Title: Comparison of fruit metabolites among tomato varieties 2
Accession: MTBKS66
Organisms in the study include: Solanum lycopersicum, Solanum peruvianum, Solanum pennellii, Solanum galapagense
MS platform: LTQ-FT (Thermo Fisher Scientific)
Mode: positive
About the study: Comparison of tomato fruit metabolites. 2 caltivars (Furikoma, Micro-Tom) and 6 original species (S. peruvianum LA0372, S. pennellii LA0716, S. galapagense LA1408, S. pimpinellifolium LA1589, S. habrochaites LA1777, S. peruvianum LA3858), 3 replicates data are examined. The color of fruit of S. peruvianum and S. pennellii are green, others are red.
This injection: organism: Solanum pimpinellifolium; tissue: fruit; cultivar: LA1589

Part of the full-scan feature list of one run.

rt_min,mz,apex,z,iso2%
33.77,376.050,4.3e3,-,-
33.80,469.347,5.7e3,-,-
33.84,377.043,7.1e4,-,-
33.84,143.118,9.3e3,-,-
33.84,380.042,8.1e3,-,-
33.84,540.933,4.6e3,-,-
33.87,142.098,4.2e4,-,-
33.94,379.039,7.4e4,-,-
33.94,250.209,1.8e4,-,-
33.94,324.207,8.2e3,-,-
33.97,294.264,4.0e4,-,-
33.97,1119.725,2.3e4,-,-
33.97,239.212,1.5e4,-,-
33.97,207.159,1.3e4,-,-
34.03,404.207,5.2e4,-,-
34.03,811.400,1.2e4,-,-
34.06,336.275,1.6e4,-,-
34.06,842.436,1.2e4,-,-
34.06,758.586,7.3e3,-,-
34.09,271.188,7.5e4,-,-
34.09,762.211,6.2e4,1,96
34.09,294.264,5.8e4,-,-
34.09,995.455,4.1e4,1,-
34.09,790.380,4.1e4,-,-
34.09,287.162,3.2e4,-,-
34.09,811.310,1.7e4,-,-
34.09,1075.561,1.6e4,-,-
34.09,766.206,1.3e4,-,-
34.09,350.290,1.1e4,-,-
34.09,609.241,6.3e3,-,-
34.12,280.248,3.5e4,-,-
34.18,1103.701,1.3e4,-,-
34.21,758.553,2.0e4,1,-
34.21,378.043,9.9e3,-,-
34.21,143.118,9.7e3,-,-
34.21,811.381,9.3e3,-,-
34.21,1123.642,8.5e3,-,-
34.21,236.177,5.1e3,-,-
34.24,142.097,4.4e4,-,-
34.27,541.281,3.9e4,-,-
34.27,308.001,1.9e4,-,-
34.29,545.944,8.5e3,-,-
34.35,253.081,7.8e4,-,-
34.35,469.346,9.8e3,-,-
34.38,377.041,7.3e4,-,-
34.41,379.038,8.7e4,-,-
34.41,376.046,1.1e4,-,-
34.46,861.358,8.8e4,1,-
34.46,142.097,5.4e4,-,-
34.46,540.939,2.0e4,-,-
34.49,236.184,6.8e4,-,-
34.49,610.211,1.5e4,-,-
34.61,142.097,3.4e4,-,-
34.64,1103.701,2.0e4,-,-
34.64,271.188,1.9e4,-,-
34.64,253.089,1.3e4,-,-
34.66,377.043,6.5e4,-,-
34.69,378.039,3.8e4,-,-
34.69,308.001,2.0e4,-,-
34.69,294.264,1.4e4,-,-
34.72,476.277,7.1e4,-,-
34.72,142.098,3.5e4,-,-
34.72,1120.731,1.0e4,-,-
34.75,379.040,6.6e4,1,-
34.75,249.206,5.6e4,-,-
34.78,377.041,8.7e4,-,-
34.78,309.997,1.8e4,-,-
34.78,612.208,7.5e3,-,-
34.80,880.554,1.2e4,-,-
34.84,379.038,8.8e4,-,-
34.84,810.397,2.9e4,-,-
34.84,810.433,1.7e4,-,-
34.87,236.184,7.3e4,-,-
34.87,610.295,1.1e4,-,-
34.87,311.994,6.9e3,-,-
35.00,1141.658,9.8e3,-,-
35.03,235.182,3.7e4,-,-
35.03,541.281,2.8e4,-,-
35.03,541.615,1.3e4,-,-
35.03,224.186,1.3e4,-,-
35.03,625.275,1.0e4,-,-
35.06,379.038,7.7e4,-,-
35.06,468.263,1.7e4,-,-
35.06,415.198,7.8e3,-,-
35.10,811.919,3.4e4,-,-
35.10,381.035,2.2e4,-,-
35.10,1123.640,7.0e3,-,-
35.10,378.019,4.9e3,-,-
35.13,142.098,3.7e4,-,-
35.13,1121.569,2.1e4,-,-
35.13,1118.686,9.2e3,-,-
35.19,236.184,6.7e4,-,-
35.19,249.206,5.3e4,-,-
35.19,198.185,1.2e4,-,-
35.19,311.995,7.0e3,-,-
35.29,379.039,7.0e4,-,-
35.29,249.206,4.9e4,-,-
35.29,609.309,7.3e3,-,-
35.32,476.277,6.2e4,-,-
35.32,540.603,1.7e4,3,-
35.35,266.233,5.9e4,-,-
35.35,308.001,1.9e4,-,-
35.38,810.882,1.5e4,-,-
35.41,470.357,1.4e4,-,-
35.41,1120.730,9.6e3,-,-
35.45,381.036,2.4e4,-,-
35.48,378.039,3.4e4,-,-
35.48,810.379,1.7e4,-,-
35.48,810.935,1.0e4,-,-
35.48,294.264,9.8e3,-,-
35.51,382.029,1.6e4,-,-
35.58,818.915,1.4e4,-,-
35.58,1102.664,6.3e3,-,-
35.61,253.086,4.2e4,-,-
35.61,610.212,9.5e3,-,-
35.61,236.177,9.3e3,-,-
35.64,142.098,3.3e4,-,-
35.64,607.348,1.9e4,-,-
35.64,625.359,1.5e4,-,-
35.67,266.233,4.9e4,-,-
35.71,249.206,4.3e4,-,-
35.71,810.397,2.9e4,-,-
35.71,309.998,1.9e4,-,-
35.71,541.616,1.4e4,-,-
35.74,545.944,1.2e4,-,-
35.74,540.955,7.4e3,-,-
35.77,142.098,3.4e4,-,-
35.77,239.212,1.3e4,-,-
35.77,812.420,1.3e4,-,-
35.77,610.295,1.2e4,-,-
35.77,541.274,1.1e4,-,-
35.80,1123.640,7.5e3,-,-
35.80,345.282,7.3e3,-,-
35.87,236.184,6.7e4,-,-
35.90,679.391,9.2e4,1,-
35.90,1119.727,2.9e4,-,-
35.90,810.882,1.5e4,-,-
35.90,679.377,1.3e4,-,-
35.96,518.317,2.3e4,-,-
35.99,379.039,8.6e4,1,-
35.99,811.384,1.0e4,-,-
36.02,378.039,3.6e4,-,-
36.02,308.001,1.9e4,-,-
36.05,235.182,3.6e4,-,-
36.05,782.570,1.3e4,-,-
36.08,142.098,3.6e4,-,-
36.08,1495.796,1.1e4,-,-
36.12,1101.697,5.7e4,1,-
36.12,382.029,1.7e4,-,-
36.12,470.357,1.6e4,-,-
36.12,1120.732,1.2e4,-,-
36.12,540.621,9.3e3,-,-
36.15,327.008,5.2e4,-,-
36.15,267.236,8.7e3,-,-
36.18,810.899,2.5e4,-,-
36.18,481.762,2.1e4,-,-
36.18,1102.664,8.4e3,-,-
36.21,327.011,8.7e3,-,-
36.21,810.448,5.8e3,-,-
36.23,378.039,3.5e4,-,-
36.23,818.413,1.5e4,-,-
36.26,331.002,3.5e4,-,-
36.26,810.380,1.7e4,-,-
36.29,862.548,9.8e3,-,-
36.31,249.206,3.8e4,-,-
36.31,142.098,3.2e4,-,-
36.31,1077.578,1.8e4,-,-
36.31,468.308,1.7e4,-,-
36.34,253.086,3.5e4,-,-
36.34,468.754,3.1e4,-,-
36.34,810.396,2.9e4,-,-
36.34,1051.563,1.9e4,-,-
36.34,744.554,1.1e4,-,-
36.34,1141.660,9.5e3,-,-
36.37,381.036,2.4e4,-,-
36.37,810.434,1.5e4,-,-
36.37,771.574,7.4e3,-,-
36.37,294.264,7.2e3,-,-
36.45,379.039,7.4e4,-,-
36.45,239.212,1.4e4,-,-
36.45,1125.686,1.2e4,-,-
36.45,198.185,1.2e4,-,-
36.45,609.242,5.8e3,-,-
36.48,540.604,1.6e4,-,-
36.48,541.274,9.5e3,-,-
36.48,224.186,8.9e3,-,-
36.48,207.159,8.8e3,-,-
36.48,376.050,6.7e3,-,-
36.51,142.098,3.5e4,-,-
36.51,381.036,2.4e4,-,-
36.51,810.882,1.3e4,-,-
36.51,1123.643,8.6e3,-,-
36.54,236.184,8.2e4,-,-
36.54,541.282,3.7e4,-,-
36.54,609.291,3.7e4,-,-
36.54,470.357,1.7e4,-,-
36.54,833.520,1.1e4,-,-
36.54,546.279,7.8e3,-,-
36.57,271.188,1.2e4,-,-
36.57,1101.661,9.4e3,-,-
36.60,309.998,1.6e4,-,-
36.63,518.317,2.1e4,-,-
36.63,143.118,1.0e4,-,-
36.63,607.252,6.9e3,-,-
36.66,1119.686,5.7e3,-,-
36.69,610.214,7.0e3,-,-
36.69,378.018,3.8e3,-,-
36.72,142.098,2.8e4,-,-
36.72,382.030,2.0e4,-,-
36.72,308.001,2.0e4,-,-
36.72,540.939,1.5e4,-,-
36.72,812.421,9.8e3,-,-
36.72,198.185,8.6e3,-,-
36.75,758.599,6.4e3,-,-
36.82,249.206,3.5e4,-,-
36.82,545.945,1.1e4,-,-
36.88,744.555,1.1e4,-,-
36.91,249.206,3.7e4,-,-
36.91,494.324,1.7e4,-,-
36.91,541.616,1.1e4,-,-
36.91,540.621,7.1e3,-,-
36.94,266.233,4.2e4,-,-
36.94,142.098,3.2e4,-,-
36.94,810.397,3.0e4,-,-
36.98,143.118,1.4e4,-,-
36.98,198.185,1.1e4,-,-
36.98,609.240,4.5e3,-,-
37.00,376.023,3.8e3,-,-
37.03,1077.579,2.1e4,-,-
37.03,784.568,8.0e3,-,-
37.03,1123.641,7.6e3,-,-
37.09,308.001,1.9e4,-,-
37.09,378.046,8.2e3,-,-
37.11,478.287,9.1e4,1,-
37.11,612.208,7.9e3,-,-
37.17,894.535,1.3e4,-,-
37.20,266.233,3.9e4,-,-
37.20,142.098,2.9e4,-,-
37.20,1495.780,1.2e4,-,-
37.20,143.118,1.0e4,-,-
37.20,811.383,9.5e3,-,-
37.20,610.212,8.5e3,-,-
37.20,833.517,8.1e3,-,-
37.20,266.230,6.3e3,-,-
37.23,770.570,1.7e4,-,-
37.23,380.041,7.3e3,-,-
37.26,249.207,3.0e4,-,-
37.26,224.186,9.0e3,-,-
37.29,810.899,2.3e4,-,-
37.29,540.604,2.1e4,-,-
37.29,198.185,6.5e3,-,-
37.35,545.944,1.3e4,-,-
37.35,810.936,1.2e4,-,-
37.38,609.291,3.6e4,-,-
37.38,284.331,3.0e4,-,-
37.38,309.998,2.0e4,-,-
37.38,295.227,1.7e4,-,-
37.38,610.303,7.0e3,-,-
37.41,381.036,2.7e4,-,-
37.41,142.098,2.6e4,-,-
37.41,810.383,1.4e4,-,-
37.41,254.089,6.3e3,-,-
37.44,469.354,4.9e4,1,-
37.44,343.267,7.5e3,-,-
37.48,236.178,5.5e3,-,-
37.51,469.348,1.1e4,-,-
37.54,380.036,1.2e4,-,-
37.54,609.241,7.7e3,-,-
37.54,379.030,7.1e3,-,-
37.54,611.276,5.5e3,-,-
37.57,266.233,3.9e4,-,-
37.57,540.603,1.8e4,-,-
37.57,382.029,1.5e4,-,-
37.57,224.186,9.2e3,-,-
37.64,1120.732,1.5e4,-,-
37.64,1495.783,1.0e4,-,-
37.64,846.528,7.2e3,-,-
37.67,288.254,3.5e4,-,-
37.67,847.554,1.8e4,-,-
37.67,810.379,1.4e4,-,-
37.70,142.098,2.7e4,-,-
37.70,959.515,2.7e4,-,-
37.70,253.086,2.3e4,-,-
37.70,540.937,1.3e4,-,-
37.70,758.598,7.0e3,-,-
37.73,239.212,1.3e4,-,-
37.75,308.001,2.3e4,-,-
37.75,812.419,1.4e4,-,-
37.75,376.306,1.3e4,-,-
37.75,1124.621,6.9e3,-,-
37.78,478.299,4.0e4,-,-
37.78,266.233,3.7e4,1,-
37.78,249.206,3.4e4,-,-
37.78,759.557,1.9e4,-,-
37.78,607.266,1.8e4,-,-
37.78,494.325,1.3e4,-,-
37.78,1123.640,9.6e3,-,-
37.81,327.272,7.6e3,-,-
37.81,236.178,6.6e3,-,-
37.83,332.280,1.8e4,-,-
37.83,478.268,7.7e3,-,-
37.83,810.449,7.6e3,-,-
37.86,846.551,4.1e4,-,-
37.86,864.562,9.6e3,-,-
37.86,1118.688,7.9e3,-,-
37.89,381.036,2.3e4,-,-
37.89,1101.661,9.7e3,-,-
37.89,379.043,6.2e3,-,-
37.92,1125.687,1.3e4,-,-
37.92,343.267,1.1e4,-,-
37.92,810.435,9.9e3,-,-
37.94,416.213,4.1e4,-,-
37.94,142.098,2.2e4,-,-
37.94,545.944,1.3e4,-,-
37.94,235.175,9.4e3,-,-
37.94,469.347,7.7e3,-,-
37.97,420.333,1.2e4,-,-
38.00,432.233,3.0e4,-,-
38.00,446.255,2.2e4,-,-
38.00,415.221,1.3e4,-,-
38.00,790.222,1.2e4,-,-
38.00,811.403,1.0e4,-,-
38.00,1023.431,8.8e3,-,-
38.03,415.207,9.0e4,-,-
38.03,867.375,6.5e4,1,-
38.03,299.149,3.4e4,-,-
38.03,649.387,3.2e4,1,-
38.03,502.281,2.6e4,-,-
38.03,1172.782,2.5e4,-,-
38.03,531.276,2.3e4,-,-
38.03,453.169,2.2e4,-,-
38.03,516.297,1.9e4,-,-
38.03,1017.524,1.7e4,2,-
38.03,376.307,1.6e4,-,-
38.03,460.270,1.5e4,-,-
38.03,541.617,9.7e3,-,-
38.03,792.223,9.2e3,-,-
38.14,381.036,2.3e4,-,-
38.14,143.118,7.8e3,-,-
38.17,784.569,7.4e3,-,-
38.21,142.098,2.3e4,-,-
38.21,1123.641,9.1e3,-,-
38.24,266.233,3.7e4,-,-
38.24,1120.731,1.6e4,-,-
38.24,810.435,1.5e4,2,-
38.24,810.381,1.4e4,-,-
38.24,540.939,1.2e4,-,-
38.24,610.296,1.1e4,-,-
38.24,1141.661,7.4e3,-,-
38.27,381.036,2.5e4,-,-
38.27,382.030,1.9e4,-,-
38.27,541.615,1.2e4,-,-
38.27,610.304,6.5e3,-,-
38.27,1119.691,6.2e3,-,-
38.30,235.179,6.1e4,-,-
38.30,869.492,1.0e4,-,-
38.30,198.185,9.3e3,-,-
38.33,378.040,3.6e4,-,-
38.33,308.001,2.1e4,-,-
38.37,540.604,1.9e4,-,-
38.37,376.023,6.4e3,-,-
38.40,784.587,4.9e4,1,-
38.43,830.556,2.4e4,-,-
38.43,759.591,9.1e3,-,-
38.46,446.760,2.5e4,-,-
38.49,266.233,3.5e4,-,-
38.49,249.206,3.0e4,-,-
38.49,271.188,1.1e4,-,-
38.56,236.181,7.9e3,-,-
38.65,810.899,2.5e4,-,-
38.65,540.958,5.9e3,-,-
38.68,236.184,7.6e4,-,-
38.68,1118.728,4.4e4,-,-
38.68,253.086,2.3e4,-,-
38.68,309.998,2.1e4,-,-
38.68,610.214,1.1e4,-,-
38.68,143.118,1.1e4,-,-
38.70,142.098,2.6e4,-,-
38.70,381.036,2.4e4,-,-
38.70,469.348,9.2e3,-,-
38.73,377.042,8.0e4,-,-
38.73,681.408,2.1e4,-,-
38.73,611.277,7.9e3,-,-
38.78,1128.616,2.8e4,-,-
38.78,1118.687,1.0e4,-,-
38.80,869.490,2.2e4,-,-
38.80,377.033,6.9e3,-,-
38.80,810.603,5.5e3,-,-
38.83,812.421,1.1e4,-,-
38.85,381.036,2.3e4,-,-
38.85,811.401,1.1e4,-,-
38.85,540.598,7.5e3,-,-
38.88,545.945,1.1e4,-,-
38.88,540.956,5.2e3,-,-
38.90,524.364,1.5e4,-,-
38.93,249.206,3.0e4,-,-
38.93,778.541,1.3e4,-,-
38.98,541.275,8.3e3,-,-
38.98,811.384,5.8e3,-,-
39.01,541.616,1.4e4,-,-
